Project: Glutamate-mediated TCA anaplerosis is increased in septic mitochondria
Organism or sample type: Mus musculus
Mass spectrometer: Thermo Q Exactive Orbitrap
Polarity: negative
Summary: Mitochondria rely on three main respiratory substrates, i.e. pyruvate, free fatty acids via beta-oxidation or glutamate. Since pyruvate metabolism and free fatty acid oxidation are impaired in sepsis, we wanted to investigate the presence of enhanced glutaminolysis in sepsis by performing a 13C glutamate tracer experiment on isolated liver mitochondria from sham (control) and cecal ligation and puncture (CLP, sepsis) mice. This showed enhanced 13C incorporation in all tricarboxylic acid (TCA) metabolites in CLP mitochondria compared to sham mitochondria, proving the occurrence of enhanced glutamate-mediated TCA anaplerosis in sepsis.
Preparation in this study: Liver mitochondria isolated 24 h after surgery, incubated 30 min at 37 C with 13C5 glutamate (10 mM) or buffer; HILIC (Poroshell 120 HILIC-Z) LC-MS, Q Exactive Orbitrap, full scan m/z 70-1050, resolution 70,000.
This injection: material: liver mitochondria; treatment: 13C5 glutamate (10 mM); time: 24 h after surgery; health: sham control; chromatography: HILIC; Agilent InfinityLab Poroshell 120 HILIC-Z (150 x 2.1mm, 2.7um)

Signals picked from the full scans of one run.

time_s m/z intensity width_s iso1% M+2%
1401 122.025 8.8e5 516 - -
1401 101.025 6.4e5 324 - -
1401 185.130 3.5e5 11 - -
1403 284.224 5.7e5 14 - -
1403 185.119 5.4e5 14 14 -
1404 103.040 4.0e6 2 - -
1404 228.161 2.2e6 8 13 -
1406 285.256 3.9e5 33 - -
1407 231.115 4.1e5 6 13 -
1407 249.125 2.6e5 6 16 -
1409 258.135 5.3e5 6 12 -
1410 375.279 2.8e6 13 18 32
1410 499.413 2.7e6 15 31 5
1410 89.025 7.7e5 197 - -
1410 443.351 4.6e5 16 - -
1410 401.331 3.3e5 15 - -
1410 199.044 2.9e5 6 - -
1410 402.299 2.5e5 15 22 -
1411 214.146 2.3e5 11 - -
1411 119.035 2.1e5 55 - -
1412 94.030 8.3e5 507 - -
1412 385.308 6.5e5 15 - -
1412 343.261 1.9e5 10 - -
1415 224.130 3.2e5 10 - -
1417 169.087 2.1e5 9 - -
1418 228.125 9.6e5 8 - -
1419 73.030 1.1e6 3 - -
1419 552.440 6.1e5 6 33 -
1421 376.136 4.0e5 8 17 -
1421 294.133 1.5e6 7 15 -
1422 73.030 1.3e6 6 4 -
1422 173.119 2.4e5 7 - -
1423 213.114 4.2e5 6 14 -
1424 168.990 3.0e6 6 - -
1424 200.130 4.2e5 12 12 -
1424 269.046 3.1e5 8 16 -
1425 353.282 1.9e6 9 - -
1425 127.077 2.6e5 15 - -
1427 245.140 4.9e5 15 14 -
1427 201.114 8.0e5 29 11 -
